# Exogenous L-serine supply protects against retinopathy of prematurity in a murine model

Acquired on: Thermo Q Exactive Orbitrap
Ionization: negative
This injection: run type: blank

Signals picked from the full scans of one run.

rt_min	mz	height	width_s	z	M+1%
5.65	313.9297	4.1e4	28	-	-
5.72	106.0596	8.5e4	8	-	-
5.78	106.0588	7.8e4	11	-	-
5.80	90.0085	3.3e5	150	1	4
5.80	116.0240	1.2e5	46	-	-
5.80	106.0196	1.1e5	5	-	-
5.80	196.0614	6.7e4	150	-	-
5.80	137.0454	5.1e4	43	-	-
5.83	162.0769	8.1e4	33	-	-
5.83	117.0192	7.4e4	134	-	-
5.83	120.0189	6.0e4	108	-	-
5.83	135.0297	4.9e4	35	-	-
5.83	79.0289	3.9e4	22	-	-
5.85	106.0201	9.6e4	41	-	-
5.92	106.0194	8.3e4	9	-	-
5.92	135.0297	5.2e4	5	-	-
5.94	134.0454	4.9e4	11	-	-
5.94	96.0079	4.3e4	5	-	-
6.07	134.0457	7.5e4	16	-	-
6.16	93.0445	4.2e4	20	-	-
6.18	137.0341	1.2e5	18	-	-
6.18	68.0129	1.1e5	7	-	-
6.18	135.0298	4.3e4	79	-	-
6.49	106.0196	7.0e4	20	-	-
6.51	117.0192	4.9e4	32	-	-
6.81	106.0594	5.7e4	16	-	-
6.89	191.0182	2.1e5	15	1	6
6.89	129.0178	1.4e5	13	-	-
6.92	89.0231	5.6e5	16	1	3
6.98	106.0597	6.1e4	11	-	-
6.98	106.0202	5.0e4	7	-	-
7.12	117.0193	4.8e4	23	-	-
7.14	106.0596	6.0e4	5	-	-
7.25	106.0591	5.4e4	19	1	10
7.45	133.9903	3.8e4	341	-	-
7.61	106.0594	3.8e4	22	-	-
7.63	133.0505	1.7e5	52	-	-
7.68	128.0338	4.3e5	15	1	4
7.77	267.0722	1.3e5	17	1	11
7.88	196.8653	9.1e4	83	-	-
8.14	173.9560	1.0e5	146	-	-
8.18	149.0454	4.8e4	30	-	-
8.20	194.9384	7.8e4	166	-	-
8.23	174.9533	6.6e4	146	-	-
8.27	171.0662	1.1e5	49	1	9
8.29	155.9454	5.7e4	114	-	-
8.32	105.9346	1.8e5	85	-	-
8.32	194.8671	9.0e4	83	-	-
8.34	172.9564	1.3e6	150	-	-
8.34	129.0179	7.2e4	14	-	-
8.34	107.9327	7.2e4	85	-	-
8.34	191.0183	4.5e4	16	-	-
8.34	203.8329	4.1e4	63	-	-
8.36	154.9459	7.3e5	148	-	-
8.41	203.0812	1.2e5	15	1	11
8.48	203.8675	4.1e4	20	-	-
8.50	224.8764	4.9e4	14	-	-
8.52	135.9436	5.6e5	12	1	2
8.52	187.0960	3.7e4	12	1	11
8.54	115.0023	1.1e5	11	-	-
8.54	184.9364	4.0e4	12	-	-
8.73	129.0179	1.3e5	10	-	-
8.73	221.7991	4.6e4	26	-	-
8.75	123.9006	6.0e5	30	1	1
8.75	83.0238	1.9e5	29	-	-
8.75	136.8616	1.2e5	8	-	-
8.77	132.8663	5.5e5	12	-	-
8.77	208.9332	5.5e5	11	-	-
8.77	169.8325	5.3e5	10	-	-
8.77	167.8352	4.1e5	11	-	-
8.77	134.8637	4.0e5	10	-	-
8.77	171.8302	2.0e5	10	-	-
8.77	210.9302	1.9e5	11	-	-
8.77	286.9108	9.1e4	15	-	-
8.77	250.9803	5.2e4	12	-	-
8.77	288.9077	4.3e4	14	-	-
8.77	209.9328	4.3e4	12	1	15
8.80	173.8275	5.0e4	10	-	-
8.84	127.8959	7.2e4	23	-	-
8.84	223.7970	5.6e4	18	-	-
8.89	125.8977	6.5e4	54	-	-
8.93	212.8333	1.0e5	57	-	-
8.93	126.9036	5.6e4	322	-	-
8.98	214.8315	9.6e4	57	-	-
9.19	282.0832	2.4e5	14	1	11
9.21	135.0284	2.4e5	17	-	-
9.24	191.0547	1.6e5	11	1	6
9.40	166.0529	4.5e4	123	-	-
9.42	156.9428	3.7e4	40	-	-
9.49	203.8330	8.6e4	207	-	-
9.51	232.9234	2.3e5	241	-	-
9.51	196.9929	2.0e5	144	-	-
9.54	173.9560	1.4e5	143	1	13
9.54	310.9008	4.2e4	143	-	-
9.70	205.8311	8.1e4	207	-	-
9.72	165.0178	4.6e6	10	1	8
9.72	121.0280	1.9e6	10	1	6
9.72	181.0127	4.0e4	8	-	-
9.88	156.9428	4.0e4	112	-	-
9.90	180.0651	1.3e5	12	1	8
9.90	165.0389	4.7e4	21	-	-
10.18	132.0552	1.5e5	30	-	-
10.18	131.0348	1.2e5	29	-	-
10.18	346.0545	7.8e4	8	1	10
10.18	148.0501	5.3e4	39	-	-
10.18	130.0396	4.9e4	34	-	-
10.18	157.0505	4.9e4	54	-	-
10.18	159.0662	4.0e4	33	-	-
10.20	145.0505	1.1e5	18	1	7
10.20	120.0553	5.4e4	36	-	-
10.20	118.0396	4.7e4	34	-	-
10.20	122.0345	4.3e4	36	-	-
10.43	241.0105	1.2e5	7	1	6
10.50	174.0393	3.8e5	6	1	5
10.55	132.0552	9.9e4	17	-	-
10.55	131.0349	7.7e4	7	-	-
10.55	145.0505	7.0e4	15	-	-
10.62	155.9454	6.6e4	143	1	15
10.64	154.9459	8.7e5	145	-	-
10.64	195.0496	1.6e5	105	1	7
10.64	194.9384	9.0e4	152	-	-
10.64	292.8903	6.3e4	141	-	-
10.66	172.9564	1.6e6	145	-	-
10.71	174.0393	9.1e4	8	-	-
10.76	147.0284	2.3e5	14	1	5
10.78	96.9761	7.3e4	407	-	-
10.78	129.0179	6.1e4	26	-	-
10.78	267.0710	3.9e4	11	-	-
10.90	191.0183	7.6e4	22	1	8
10.90	323.0273	7.6e4	10	1	10
10.92	117.0179	6.7e4	10	-	-
10.92	241.0106	5.4e4	8	-	-
11.01	174.9533	8.9e4	144	-	-
11.22	146.0444	2.6e6	10	1	5
11.22	128.0338	3.3e5	10	1	3
11.22	102.0547	2.5e5	10	1	3
11.22	171.0049	1.7e5	10	1	3
11.22	168.0263	1.6e5	8	1	6
11.22	229.0105	7.0e4	20	-	-
11.31	124.0059	1.5e6	17	1	1
11.31	196.8654	2.0e5	208	-	-
11.34	198.8635	3.7e4	211	-	-
11.38	134.0161	4.9e4	7	-	-
11.52	132.0287	2.0e6	22	1	3
11.52	88.0391	2.0e5	22	1	2
11.52	137.0392	4.2e4	21	-	-
11.54	154.0106	7.3e4	14	1	4
11.57	115.0023	1.5e5	38	-	-
11.57	118.0495	1.3e5	12	-	-
11.63	133.0127	1.9e6	48	-	-
11.63	426.0209	6.4e4	18	-	-
11.71	130.0496	7.8e4	11	1	8
11.71	134.0161	6.4e4	29	-	-
11.87	229.0106	6.4e4	15	-	-
11.89	274.1034	3.8e4	12	-	-
11.92	232.9234	2.0e5	32	-	-
11.92	292.8903	5.2e4	31	-	-
11.94	173.9561	1.3e5	33	-	-
12.01	166.9823	1.7e5	40	-	-
12.05	298.1120	4.4e4	7	-	-
12.08	88.0391	2.2e5	11	1	3
12.08	167.0424	8.1e4	12	1	5
12.08	130.0608	5.5e4	11	-	-
12.10	145.0604	2.1e6	11	1	4
12.10	127.0498	1.6e5	9	1	4
12.10	319.0258	1.5e5	9	-	-
12.10	128.0339	8.3e4	11	1	4
12.12	194.8672	2.1e5	207	-	-
12.12	131.0447	1.4e5	9	1	3
12.12	183.9985	4.3e4	48	-	-
12.12	166.0529	4.0e4	80	-	-
12.14	259.0212	8.3e4	16	1	7
12.14	265.0195	4.3e4	9	-	-
12.16	243.0375	3.7e4	7	-	-
12.21	234.9124	3.3e5	12	-	-
12.21	252.9230	2.5e5	11	-	-
12.21	312.8898	1.0e5	11	-	-
12.21	330.9003	5.3e4	9	1	15
12.23	174.9454	8.7e5	15	-	-
12.23	138.9692	1.4e5	8	1	2
12.25	402.9935	7.8e4	16	-	-
12.28	289.0318	4.9e4	14	-	-
12.30	374.8456	5.1e4	33	1	17
12.30	356.8603	4.3e4	34	-	-
12.32	254.9120	8.3e5	31	-	-
12.32	314.8788	3.1e5	31	-	-
12.32	216.9270	9.7e4	37	-	-
12.32	296.8682	8.5e4	31	-	-
12.32	423.1598	6.6e4	29	-	-
12.34	236.9014	4.8e5	30	-	-
12.39	118.9972	6.1e4	37	-	-
12.41	78.9577	3.1e6	29	-	-
12.41	194.9450	1.0e6	27	-	-
12.41	394.8450	1.0e5	27	-	-
12.41	158.9238	6.3e4	12	-	-
12.41	437.1753	4.8e4	31	-	-
12.43	96.9680	4.3e6	29	-	-
12.43	176.9345	7.1e5	26	-	-
12.43	334.8783	4.2e5	23	1	5
12.43	292.9222	1.7e5	23	-	-
12.43	414.8445	1.0e5	16	1	6
12.43	314.9041	7.9e4	31	-	-
12.43	409.1441	6.7e4	30	1	21
12.43	512.8216	6.1e4	18	1	7
12.46	178.8828	7.6e4	22	-	-
12.46	168.9892	7.0e4	14	-	-
12.48	196.8934	3.5e5	22	-	-
12.48	303.0821	2.8e5	10	1	10
12.48	401.0493	1.6e5	11	1	10
12.48	285.0716	1.2e5	10	1	12
12.48	401.0587	7.7e4	10	1	18
12.52	96.9852	4.3e4	14	-	-
12.52	197.8935	4.0e4	21	-	-
12.57	274.8710	1.1e5	25	-	-
12.57	126.9035	5.6e4	112	-	-
12.59	362.0494	1.7e5	12	1	10
12.59	154.0606	7.0e4	30	-	-
12.66	209.0289	5.4e4	22	-	-
12.68	194.9044	1.6e5	22	-	-
12.68	165.0389	1.0e5	19	1	5
12.68	312.8897	4.1e4	12	-	-
12.71	191.0182	8.2e4	43	1	7
12.71	88.9867	6.8e4	14	-	-
12.73	194.9355	2.5e5	30	-	-
12.73	96.9756	9.0e4	7	-	-
12.75	254.9025	1.9e5	19	-	-
12.75	175.9354	5.9e4	20	-	-
12.75	216.9174	5.6e4	7	-	-
12.75	272.9131	4.0e4	12	-	-
12.77	236.8918	8.3e4	19	-	-
12.77	74.0234	4.6e4	14	-	-
12.82	259.8382	6.0e4	15	-	-
12.84	96.9586	2.4e7	15	1	0
12.84	194.9260	6.6e6	15	-	-
12.84	196.9218	5.6e5	15	-	-
12.84	97.9580	1.4e5	15	-	-
12.84	196.9301	9.6e4	13	-	-
12.84	195.9253	8.3e4	15	-	-
12.84	275.0873	5.4e4	11	-	-
12.87	79.9561	1.4e5	15	-	-
12.87	254.8929	4.5e4	13	-	-
12.89	96.9415	2.1e5	11	-	-
12.89	118.9405	8.3e4	16	-	-
12.89	176.9154	7.7e4	15	-	-
12.89	232.8820	7.4e4	15	-	-
12.89	96.9424	6.4e4	9	-	-
12.89	194.9758	4.3e4	11	-	-
12.91	236.8823	6.6e4	13	-	-
12.93	216.9080	3.6e5	15	-	-
12.93	96.9758	2.4e5	8	-	-
12.93	336.8574	4.2e4	13	-	-
12.95	96.9409	1.5e5	7	-	-
12.98	174.9359	1.1e6	20	-	-
12.98	156.9253	4.1e4	20	-	-
13.00	96.9764	6.2e4	9	-	-
13.02	252.9135	9.0e4	10	-	-
13.02	270.9242	4.6e4	28	-	-
13.04	228.9198	5.5e4	10	-	-
13.07	194.9450	6.1e4	34	-	-
13.07	288.9484	4.0e4	10	-	-
13.09	88.9867	5.1e5	13	1	2
13.09	173.0077	1.3e5	10	1	5
13.09	129.0179	6.9e4	10	-	-
13.09	259.0212	6.6e4	29	1	9
13.09	176.9345	4.6e4	34	-	-
13.09	259.9695	4.2e4	27	-	-
13.12	140.0103	1.6e6	16	1	1
13.12	217.9878	9.4e4	21	-	-
13.12	237.9874	8.9e4	16	-	-
13.12	165.0390	8.2e4	42	-	-
13.12	297.9543	5.1e4	17	-	-
13.12	386.0323	4.1e4	11	-	-
13.12	281.0297	4.0e4	13	-	-
13.14	106.0396	8.1e5	54	1	4
13.14	107.0349	3.2e5	43	-	-
13.14	83.0238	9.1e4	66	-	-
13.14	109.0393	7.8e4	55	-	-
13.14	132.0552	6.7e4	55	-	-
13.14	145.0505	5.2e4	40	-	-
13.14	91.0289	4.3e4	41	-	-
13.14	131.0811	3.7e4	10	-	-
13.17	163.0610	3.8e4	47	-	-
13.21	295.9652	4.0e4	28	-	-
13.24	196.8934	4.4e4	33	-	-
13.26	209.0289	4.3e4	40	-	-
13.28	236.9014	4.4e4	34	-	-
13.30	133.0128	1.5e5	93	1	4
13.30	254.9121	8.0e4	38	-	-
13.30	131.0349	6.0e4	27	-	-
13.33	425.0793	5.8e4	11	1	11
13.40	174.9455	5.4e5	54	-	-
13.42	312.8898	8.2e4	27	-	-
13.42	330.9003	5.0e4	49	1	16
13.46	205.0339	4.7e4	17	-	-
13.49	234.9124	2.5e5	49	-	-
13.49	175.0233	4.8e4	11	-	-
13.51	252.9230	1.9e5	51	-	-
13.58	131.0349	3.9e4	14	-	-
13.63	305.0674	1.5e5	8	2	20
13.63	633.1254	4.5e4	10	1	30
13.65	611.1434	8.1e5	8	1	18
13.65	294.9921	3.9e4	30	-	-
13.67	182.0573	6.2e4	23	-	-
13.69	193.0225	5.8e4	41	-	-
13.69	244.0578	4.1e4	24	-	-
13.74	111.0073	4.8e5	43	-	-
13.76	191.0183	4.8e6	47	1	6
13.76	179.0547	1.7e5	9	1	5
13.76	173.0077	5.0e4	34	-	-
13.78	442.0157	8.7e4	22	1	10
13.81	114.9349	2.5e5	94	-	-
13.81	225.0980	1.0e5	11	1	10
13.83	241.0582	4.1e4	20	-	-
13.85	221.0588	5.6e4	12	-	-
13.97	126.9036	6.0e4	58	-	-
14.10	328.0450	1.3e5	11	1	15
14.24	194.9384	4.2e4	8	-	-
14.54	194.9384	4.6e4	18	-	-
14.68	194.9384	6.0e4	18	-	-
14.82	230.5284	2.1e5	8	2	16
14.82	462.0656	8.0e4	10	1	14
14.86	535.0832	4.7e4	12	2	41
14.86	240.8695	3.9e4	14	-	-
14.89	112.9358	2.9e5	14	-	-
14.89	114.9349	2.4e5	324	-	-
15.00	195.0496	5.8e4	209	-	-
15.09	310.9008	5.2e4	64	-	-
15.12	195.9044	7.2e4	57	1	10
15.14	116.9271	6.7e5	65	-	-
15.14	194.9044	5.7e5	58	-	-
15.14	117.9273	5.7e4	59	-	-
15.14	272.8821	4.8e4	55	-	-
15.14	209.0078	4.3e4	8	1	11
15.14	165.0179	4.1e4	62	-	-
15.23	237.9064	4.2e4	18	-	-
15.30	233.9229	3.8e4	70	-	-
15.32	156.9428	5.0e4	76	-	-
15.44	292.8903	7.5e4	77	-	-
15.46	173.9561	1.6e5	81	-	-
15.49	232.9234	2.8e5	76	-	-
15.58	107.0349	1.5e5	25	-	-
15.62	358.0168	6.9e4	9	1	15
15.62	364.0248	5.9e4	9	1	13
15.62	128.0339	5.7e4	9	-	-
15.62	159.5261	4.7e4	7	-	-
15.65	320.0610	4.9e6	9	1	11
15.65	302.0505	2.7e6	9	-	-
15.65	240.0500	7.5e5	9	1	11
15.65	110.0233	3.6e5	9	1	4
15.65	342.0428	2.6e5	9	1	12
15.65	111.0073	1.5e5	10	1	6
15.65	216.0500	8.8e4	9	1	9
15.65	284.0400	8.7e4	9	1	11
15.65	196.0600	5.1e4	9	-	-
15.90	76.9687	6.7e5	178	-	-
16.09	106.0396	5.5e5	32	-	-
16.09	107.0349	1.9e5	18	-	-
16.09	132.0553	4.1e4	18	-	-
16.09	145.0505	3.8e4	32	-	-
16.18	109.0394	5.3e4	32	-	-
16.22	196.9929	2.4e5	51	1	3
16.22	292.8903	9.3e4	51	-	-
16.22	134.9717	4.0e4	54	-	-
16.25	156.9428	5.9e4	50	-	-
16.25	233.9229	4.7e4	50	-	-
16.34	173.9560	2.0e5	51	-	-
16.34	174.9533	1.2e5	51	-	-
16.36	172.9564	2.2e6	52	-	-
16.36	232.9234	3.5e5	50	-	-
16.36	95.9788	1.3e5	184	-	-
16.36	194.9384	8.8e4	52	-	-
16.39	154.9459	1.2e6	52	-	-
16.39	155.9454	9.5e4	51	-	-
16.39	166.0529	3.8e4	34	-	-
16.41	166.9823	2.4e5	55	-	-
16.46	310.9008	6.6e4	51	-	-
16.55	78.9578	2.4e5	18	-	-
16.57	312.8898	5.5e4	6	-	-
16.57	330.9004	4.1e4	6	-	-
16.60	191.0183	1.1e6	32	1	5
16.64	238.8904	1.8e7	14	1	0
16.64	311.1675	7.2e5	30	1	17
16.64	260.8724	6.7e5	22	-	-
16.64	325.1830	6.3e5	30	-	-
16.64	339.1986	4.6e5	30	1	19
16.64	394.8450	4.0e5	12	1	10
16.64	297.1517	2.9e5	30	1	19
16.64	376.8345	2.4e5	9	1	11
16.64	276.8463	1.5e5	22	-	-
16.64	174.9361	1.2e5	12	-	-
16.64	500.7714	7.7e4	11	-	-
16.64	317.8672	6.1e4	8	-	-
16.64	268.8549	4.4e4	18	-	-
16.64	522.7532	4.3e4	12	-	-
16.64	318.8646	4.2e4	8	-	-
16.64	426.9407	3.8e4	7	-	-
16.66	316.8677	1.5e6	8	-	-
16.66	158.9239	6.7e5	14	-	-
16.66	298.8572	4.0e5	8	-	-
16.66	118.9408	2.3e5	14	-	-
